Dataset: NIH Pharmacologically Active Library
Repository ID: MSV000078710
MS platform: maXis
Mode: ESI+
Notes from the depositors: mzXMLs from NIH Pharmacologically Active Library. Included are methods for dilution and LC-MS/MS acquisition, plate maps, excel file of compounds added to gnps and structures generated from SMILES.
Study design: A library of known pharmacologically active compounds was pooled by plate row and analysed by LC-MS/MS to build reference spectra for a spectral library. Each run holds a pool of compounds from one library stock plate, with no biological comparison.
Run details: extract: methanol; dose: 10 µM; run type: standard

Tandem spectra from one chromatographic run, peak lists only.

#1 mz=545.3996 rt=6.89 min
strong (>30%): 545.400
medium (5-30%): 95.084 220.997 226.978 229.012 233.021 257.140 329.105 349.200 350.175 381.199 401.143 403.149 513.145

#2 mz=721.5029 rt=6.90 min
strong (>30%): 721.503
medium (5-30%): 162.939 215.253 247.037 262.868 299.194 336.880 346.783 367.941 506.069 516.333 594.312 685.435 705.609

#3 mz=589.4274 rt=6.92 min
strong (>30%): 589.419
medium (5-30%): 88.960 95.088 137.133 149.132 197.045 296.221 312.948 393.201 395.293 417.259 425.176 555.510 570.513

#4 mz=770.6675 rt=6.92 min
strong (>30%): 143.016
medium (5-30%): 115.021 116.026 117.027 144.019 156.003 161.028 256.260 257.274 314.206 329.211 351.271 429.096 515.389

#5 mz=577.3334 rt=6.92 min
strong (>30%): 137.980 170.936 186.950 196.211 240.965 241.968 242.962 244.964 301.146 352.361 409.148 411.142 413.135 472.833

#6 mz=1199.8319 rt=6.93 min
strong (>30%): 537.394 538.394
medium (5-30%): 219.166 259.167 352.905 387.912 536.125 539.393 540.433 541.554 685.428 686.442 687.418 730.268

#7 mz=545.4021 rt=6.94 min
strong (>30%): 329.106 545.400
medium (5-30%): 158.980 162.933 164.933 215.165 216.987 230.996 236.954 273.747 349.152 349.183 411.026 541.850

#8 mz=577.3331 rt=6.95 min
strong (>30%): 168.937 170.935 240.957 575.401
medium (5-30%): 95.092 216.168 224.943 231.217 241.971 275.270 283.216 375.188 409.154 546.503

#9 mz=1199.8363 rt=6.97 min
strong (>30%): 537.394 538.398
medium (5-30%): 170.962 219.166 537.546 538.270 539.398 540.383 565.202 681.431 683.306 685.432 686.419 874.591

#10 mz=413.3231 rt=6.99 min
strong (>30%): 413.326
medium (5-30%): 140.140 162.947 163.143 169.980 178.984 195.095 205.089 207.212 276.269 299.013 299.960 301.150 396.299

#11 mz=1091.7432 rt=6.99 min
strong (>30%): 409.145 577.333 578.335 579.330
medium (5-30%): 240.958 241.964 242.959 243.954 410.152 411.140 573.537 580.329 581.328
weak (<5%): 548.203

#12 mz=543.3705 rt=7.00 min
strong (>30%): 162.940 167.926 180.947 216.985 217.132 221.989 235.009 245.018 269.055 329.102 540.332 540.403 541.304 541.409

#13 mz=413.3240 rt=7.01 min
strong (>30%): 413.324
medium (5-30%): 121.968 158.085 170.056 188.149 255.114 287.253 316.171 341.147 369.214 370.327 371.246 394.317 397.207

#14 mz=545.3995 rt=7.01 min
strong (>30%): 545.401
medium (5-30%): 162.931 174.975 180.842 180.945 220.979 236.951 287.039 331.112 403.140 405.168 469.214 472.250 522.749

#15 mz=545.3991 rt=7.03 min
strong (>30%): 545.400
medium (5-30%): 162.937 164.934 180.943 182.942 202.967 230.999 233.002 234.956 245.015 259.025 289.059 329.111 403.161

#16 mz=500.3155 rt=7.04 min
strong (>30%): 191.084 454.310
medium (5-30%): 91.076 139.075 179.086 205.103 233.128 253.818 265.174 427.257 429.022 449.414 455.317 482.333

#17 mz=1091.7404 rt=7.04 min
strong (>30%): 409.144 577.333 579.333
medium (5-30%): 240.959 265.966 347.673 410.150 411.142 521.470 527.313 550.693 576.576 578.334 580.327

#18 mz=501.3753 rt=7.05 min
strong (>30%): 501.374
medium (5-30%): 170.094 171.082 191.081 206.156 218.109 220.175 222.191 233.132 239.294 399.236 425.262 454.311 456.319

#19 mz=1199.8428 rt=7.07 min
strong (>30%): 537.393
medium (5-30%): 538.395 539.388 685.432
weak (<5%): 111.114 153.019 181.855 329.264 352.925 381.164 459.836 537.472 564.237 570.285

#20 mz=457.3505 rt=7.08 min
strong (>30%): 457.349
medium (5-30%): 109.099 121.102 160.068 165.165 200.043 202.149 219.016 220.973 222.185 245.850 259.241 419.230 455.175

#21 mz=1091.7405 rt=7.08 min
strong (>30%): 409.142 577.330 578.335 579.331
medium (5-30%): 105.001 240.958 242.958 410.151 411.144 412.140 537.386 580.334 581.334 583.373

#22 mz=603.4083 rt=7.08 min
strong (>30%): 537.392 538.397 603.404
medium (5-30%): 223.207 232.951 236.993 256.993 275.053 337.122 379.216 389.258 409.273 557.405 585.433

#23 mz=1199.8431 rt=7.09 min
strong (>30%): 537.395
medium (5-30%): 538.398 539.384 685.421 686.436 689.260
weak (<5%): 439.123 446.431 471.229 502.377 540.394 611.835 686.319 691.266

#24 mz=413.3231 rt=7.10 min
strong (>30%): 413.325
medium (5-30%): 104.061 105.072 135.115 150.135 174.828 225.954 226.106 245.015 304.277 366.400 369.191 410.377 411.289

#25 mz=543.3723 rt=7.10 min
strong (>30%): 59.019 109.101 131.983 180.951 181.955 201.013 212.262 219.001 234.996 302.083 329.105 493.495 540.396 541.371

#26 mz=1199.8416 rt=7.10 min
strong (>30%): 537.392 538.394
medium (5-30%): 219.173 539.390 540.385 685.435 686.440 688.445 689.250
weak (<5%): 358.873 369.214 377.702 448.385 507.539

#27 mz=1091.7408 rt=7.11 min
strong (>30%): 577.331 578.340 579.331
medium (5-30%): 240.958 242.958 243.956 350.913 409.145 410.152 411.142 412.144 537.386 576.529 580.332

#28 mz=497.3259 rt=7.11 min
strong (>30%): 411.256
medium (5-30%): 109.101 175.120 201.044 219.181 225.117 228.191 243.192 243.230 270.209 311.293 312.966 360.251 385.197

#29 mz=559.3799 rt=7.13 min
strong (>30%): 559.374
medium (5-30%): 94.936 105.003 139.082 198.984 222.129 243.118 248.146 296.224 315.305 318.316 390.315 495.429 557.475

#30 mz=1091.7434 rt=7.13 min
strong (>30%): 577.334 578.334 579.334
medium (5-30%): 240.958 242.962 409.146 410.146 468.908 537.384 539.407 580.333 581.334
weak (<5%): 151.149 578.141

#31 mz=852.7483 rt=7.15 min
strong (>30%): 133.032 143.016 144.020 186.119 329.215 337.106 536.904 537.399 539.400 540.390
medium (5-30%): 293.180 336.325 355.071 622.410

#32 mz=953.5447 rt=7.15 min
strong (>30%): 107.045 143.015 163.110 513.255 538.395 563.226 564.234 619.284 675.344 731.411
medium (5-30%): 130.175 327.331 351.155 537.392

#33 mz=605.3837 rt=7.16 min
strong (>30%): 216.947 283.146 537.392 538.398 603.390
medium (5-30%): 148.964 187.151 225.111 234.948 244.280 254.113 412.993 539.410 542.012

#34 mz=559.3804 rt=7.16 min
strong (>30%): 153.167 215.084 219.169 220.122 220.943 255.963 288.012 319.133 379.208 381.269 387.223 513.443 556.364 557.369

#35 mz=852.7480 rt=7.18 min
strong (>30%): 115.023 143.014 143.923 163.107 329.209 336.187 339.347 532.968 537.396 755.502 766.539 807.992
medium (5-30%): 331.108 335.155

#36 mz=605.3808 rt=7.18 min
strong (>30%): 537.393 538.403 539.396 603.409
medium (5-30%): 109.101 240.147 249.977 289.050 325.270 339.263 373.232 439.199 466.204 485.415

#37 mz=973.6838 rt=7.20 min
strong (>30%): 143.014 459.277 460.278 537.390
medium (5-30%): 151.141 201.208 223.784 457.277 459.217 461.271 522.116 538.395 564.402 942.423

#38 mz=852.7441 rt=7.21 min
strong (>30%): 115.021 143.016 161.023 329.209 331.198 337.148 338.339 537.395 538.389 808.046 827.563
medium (5-30%): 340.393 343.123 750.031

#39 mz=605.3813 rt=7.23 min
strong (>30%): 234.994 537.398 538.400 603.396
medium (5-30%): 164.929 174.126 184.055 215.092 222.105 234.952 267.965 497.269 537.005 564.842

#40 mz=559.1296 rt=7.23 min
strong (>30%): 109.099 121.090 159.078 163.143 266.021 268.021 283.048 283.125 408.399 442.370 497.451 556.461 557.552 559.132

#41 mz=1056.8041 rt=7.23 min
strong (>30%): 537.393 538.397 539.396
medium (5-30%): 540.396
weak (<5%): 143.016 375.685 538.521 541.398 542.400 543.366 543.454 543.883 544.377 545.384

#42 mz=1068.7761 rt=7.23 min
strong (>30%): 51.962 143.022 248.253 537.394 538.376 551.331 551.409 553.362 554.313 554.373
medium (5-30%): 145.014 413.216 419.176 484.967

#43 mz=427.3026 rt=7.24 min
strong (>30%): 105.070 427.301
medium (5-30%): 158.095 163.097 175.149 193.189 202.107 206.096 212.146 215.174 269.127 315.152 323.156 385.255

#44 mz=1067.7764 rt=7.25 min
strong (>30%): 138.027 161.030 260.248 329.208 406.278 537.386 538.396 551.333 552.348 552.416 553.249 553.367 554.362 1063.739

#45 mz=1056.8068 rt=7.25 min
strong (>30%): 537.393 538.396 539.393
medium (5-30%): 540.395
weak (<5%): 369.207 370.203 522.598 537.099 538.527 538.616 541.392 544.366 545.367

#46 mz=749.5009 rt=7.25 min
strong (>30%): 537.388 654.315 709.370 710.389 711.383 749.507
medium (5-30%): 96.866 119.082 174.128 180.957 312.220 480.734 655.324 663.476

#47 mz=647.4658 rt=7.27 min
strong (>30%): 537.390 647.470
medium (5-30%): 72.890 147.118 164.128 172.141 203.163 233.161 291.108 292.114 329.159 385.235 456.207 561.371

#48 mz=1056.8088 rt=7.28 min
strong (>30%): 537.393 538.397 539.395
medium (5-30%): 540.396
weak (<5%): 143.018 524.005 537.853 539.101 539.264 541.396 543.371

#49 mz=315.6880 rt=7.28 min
strong (>30%): 114.011 141.020
medium (5-30%): 123.081 128.060 133.099 138.090 143.034 146.073 148.081 148.130 161.098 178.128 260.055 271.112

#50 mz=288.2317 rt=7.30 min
strong (>30%): 152.898 174.090 203.126 216.089 230.153 233.164 258.018 258.187 260.187 272.208 273.145 274.205
medium (5-30%): 185.117 231.155

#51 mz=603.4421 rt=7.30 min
strong (>30%): 537.388 603.435
medium (5-30%): 99.962 192.998 200.133 274.142 364.152 393.210 517.375 538.393 561.347 587.717 589.441 601.493

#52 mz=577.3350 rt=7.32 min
strong (>30%): 75.880 155.938 168.944 172.070 200.942 222.952 228.880 240.963 242.959 287.149 410.153 575.381 575.449 577.343

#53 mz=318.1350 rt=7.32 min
strong (>30%): 114.011 141.020 143.017 161.094
medium (5-30%): 108.076 116.009 117.075 132.926 135.125 144.964 163.097 203.087 207.043 216.981

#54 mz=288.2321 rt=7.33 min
strong (>30%): 272.199 273.206 288.232
medium (5-30%): 174.090 230.154 256.171 258.183 274.208
weak (<5%): 245.173 246.181 257.178 259.187 263.149 273.142

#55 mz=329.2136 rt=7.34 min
strong (>30%): 162.938 180.947 182.938 185.123 190.947 206.053 218.999 240.185 269.195 273.066
medium (5-30%): 95.095 195.025 231.001 268.194

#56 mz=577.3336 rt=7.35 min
strong (>30%): 240.961 242.959 290.172 409.146
medium (5-30%): 102.032 107.083 145.098 170.937 196.951 223.951 301.216 460.361 574.366 575.370

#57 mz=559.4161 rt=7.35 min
strong (>30%): 109.067 301.205 473.342 559.420
medium (5-30%): 137.129 197.093 207.126 273.981 322.162 422.328 448.364 474.358 493.548 557.365

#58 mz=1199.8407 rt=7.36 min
strong (>30%): 537.391 538.398
medium (5-30%): 539.397 685.432 686.435
weak (<5%): 344.984 494.517 537.282 539.530 540.392 589.577 687.436 688.456 1197.748

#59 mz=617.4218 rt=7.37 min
strong (>30%): 240.958 242.955 577.332 617.425
medium (5-30%): 160.984 167.851 219.171 241.970 330.153 409.139 410.151 411.145 578.340 579.329

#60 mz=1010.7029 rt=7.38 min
strong (>30%): 496.292 537.394 538.396
medium (5-30%): 497.295 539.393
weak (<5%): 143.014 267.975 369.197 398.887 498.298 537.277 540.304 540.393 541.275

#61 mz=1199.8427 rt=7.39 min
strong (>30%): 537.392 538.393
medium (5-30%): 539.390 685.435 686.442
weak (<5%): 215.952 274.815 427.967 496.165 540.406 664.432 664.469 687.443 690.259

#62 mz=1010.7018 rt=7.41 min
strong (>30%): 496.292 537.393 538.397
medium (5-30%): 497.297 539.392
weak (<5%): 143.016 219.172 226.952 497.084 497.371 498.296 537.318 538.321 540.407

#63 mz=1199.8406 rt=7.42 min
strong (>30%): 537.394 538.396
medium (5-30%): 539.394 685.428
weak (<5%): 386.178 396.061 458.199 536.406 537.490 540.397 541.387 544.383 686.434 687.422

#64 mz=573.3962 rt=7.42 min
strong (>30%): 573.400
medium (5-30%): 93.070 94.062 106.062 107.089 168.933 190.021 207.240 221.100 240.951 268.950 389.270 527.400 562.125

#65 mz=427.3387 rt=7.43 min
strong (>30%): 110.082 163.939 190.966 191.175 205.197 210.973 213.129 220.275 231.165 280.186 369.144 424.331 425.332 427.338

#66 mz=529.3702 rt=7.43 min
strong (>30%): 105.000 115.019 143.015 529.370
medium (5-30%): 89.008 95.971 109.105 149.129 158.965 161.024 162.097 252.966 474.527 488.309

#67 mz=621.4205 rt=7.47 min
strong (>30%): 224.946 240.958 242.953 410.141 411.148 577.335 579.331
medium (5-30%): 168.933 175.116 194.939 409.142 578.337 580.335 621.422

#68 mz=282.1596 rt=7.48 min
strong (>30%): 119.081 120.056 129.067 169.791 183.070 226.095 252.109 266.125 282.160
medium (5-30%): 107.049 149.061 170.090 196.083 280.199

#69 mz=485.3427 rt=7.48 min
strong (>30%): 108.957 196.113 245.233 447.269 485.342
medium (5-30%): 111.072 122.098 131.081 162.099 244.158 339.307 368.300 375.115 392.213

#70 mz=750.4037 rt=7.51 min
strong (>30%): 709.379 710.382 711.385
medium (5-30%): 115.070 288.212 345.198 441.309 468.705 615.769 621.800 627.281 693.349 712.392 713.796

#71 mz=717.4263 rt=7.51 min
strong (>30%): 441.221 497.278 498.274
medium (5-30%): 131.033 151.108 193.163 228.146 354.892 367.128 384.287 403.175 444.104 505.062 572.340

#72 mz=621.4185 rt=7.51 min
strong (>30%): 240.959 242.954 411.148 577.343 621.413
medium (5-30%): 170.937 186.955 194.955 222.948 317.070 470.909 537.387 578.330 579.331

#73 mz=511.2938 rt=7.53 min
strong (>30%): 143.016 229.154 275.112 511.290
medium (5-30%): 115.022 116.913 133.033 133.094 191.180 246.087 249.197 293.146 294.227 382.194

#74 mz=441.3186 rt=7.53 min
strong (>30%): 441.316
medium (5-30%): 95.086 157.011 159.028 159.113 177.175 180.946 208.112 211.126 313.177 340.356 364.273 399.276 438.785

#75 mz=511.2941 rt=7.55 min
strong (>30%): 62.014 115.019 133.085 143.018 185.134 188.034 214.801 223.061 275.122 307.207 312.797 471.242 503.319 511.295

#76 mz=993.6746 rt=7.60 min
strong (>30%): 479.263 537.392 538.397
medium (5-30%): 143.018 363.170 364.177 419.238 420.234 480.269 519.256 520.266 539.394 540.405
weak (<5%): 251.043

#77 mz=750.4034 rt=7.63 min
strong (>30%): 709.376 710.383 711.378
medium (5-30%): 372.241 441.303 631.419 653.317 693.339 694.339 695.324 695.379 712.386 725.333 748.435

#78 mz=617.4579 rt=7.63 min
strong (>30%): 240.958 242.961 409.149 577.330 579.335 617.461
medium (5-30%): 239.901 240.888 363.218 410.145 411.136 438.060 497.292 574.385

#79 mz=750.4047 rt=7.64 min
strong (>30%): 709.378 710.381
medium (5-30%): 235.152 251.130 331.132 387.204 431.116 487.186 653.389 693.348 694.356 695.346 711.379 712.376

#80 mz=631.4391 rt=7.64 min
strong (>30%): 155.052 223.046 260.126 269.111 282.055 301.070 303.011 357.073 379.228 421.838 478.855 593.517 629.092 629.593

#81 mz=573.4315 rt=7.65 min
strong (>30%): 573.434
medium (5-30%): 110.107 143.086 168.927 299.177 307.137 444.751 459.115 485.349 497.273 505.169 553.396 570.373 571.517

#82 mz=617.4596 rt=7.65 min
strong (>30%): 240.957 242.958 409.147 441.215 474.245 577.339 578.338 579.329 615.720 617.460
medium (5-30%): 116.080 410.163 476.160 517.270

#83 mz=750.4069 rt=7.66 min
strong (>30%): 693.350 709.374 710.387 711.375
medium (5-30%): 146.042 331.154 409.226 487.182 655.316 678.458 694.352 695.342 712.380 746.010

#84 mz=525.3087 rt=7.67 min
strong (>30%): 275.116 523.390 525.313
medium (5-30%): 135.132 149.142 150.084 155.970 159.128 201.047 271.171 301.185 440.271 523.532 523.599

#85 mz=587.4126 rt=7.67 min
strong (>30%): 519.258 587.410
medium (5-30%): 109.099 155.077 179.117 240.172 252.087 302.135 347.187 441.199 520.265 583.359 584.826 585.486

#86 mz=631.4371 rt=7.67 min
strong (>30%): 256.196 631.443
medium (5-30%): 133.099 149.047 223.049 298.146 313.322 330.312 343.024 361.044 374.083 454.271 463.326 481.306

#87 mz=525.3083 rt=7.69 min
strong (>30%): 275.119 525.305
medium (5-30%): 118.945 229.153 252.894 256.276 276.129 287.156 289.257 307.096 314.164 369.283 447.130 477.446

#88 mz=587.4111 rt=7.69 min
strong (>30%): 587.408
medium (5-30%): 100.969 122.010 191.123 198.863 222.105 363.154 372.153 415.295 519.259 520.272 545.387 553.355 554.835

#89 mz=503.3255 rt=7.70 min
strong (>30%): 138.006 142.012 164.154 229.200 235.050 329.159 347.176 391.204 447.256 500.782 501.299 501.385 501.401 503.319

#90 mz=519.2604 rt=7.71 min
strong (>30%): 519.257
medium (5-30%): 95.084 119.099 179.200 184.890 198.128 211.147 287.108 306.207 318.689 417.301 449.511 517.352 517.444

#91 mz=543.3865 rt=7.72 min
strong (>30%): 543.380
medium (5-30%): 107.085 135.115 161.098 190.897 222.120 233.228 239.193 271.247 287.270 357.344 540.596 541.452 541.860
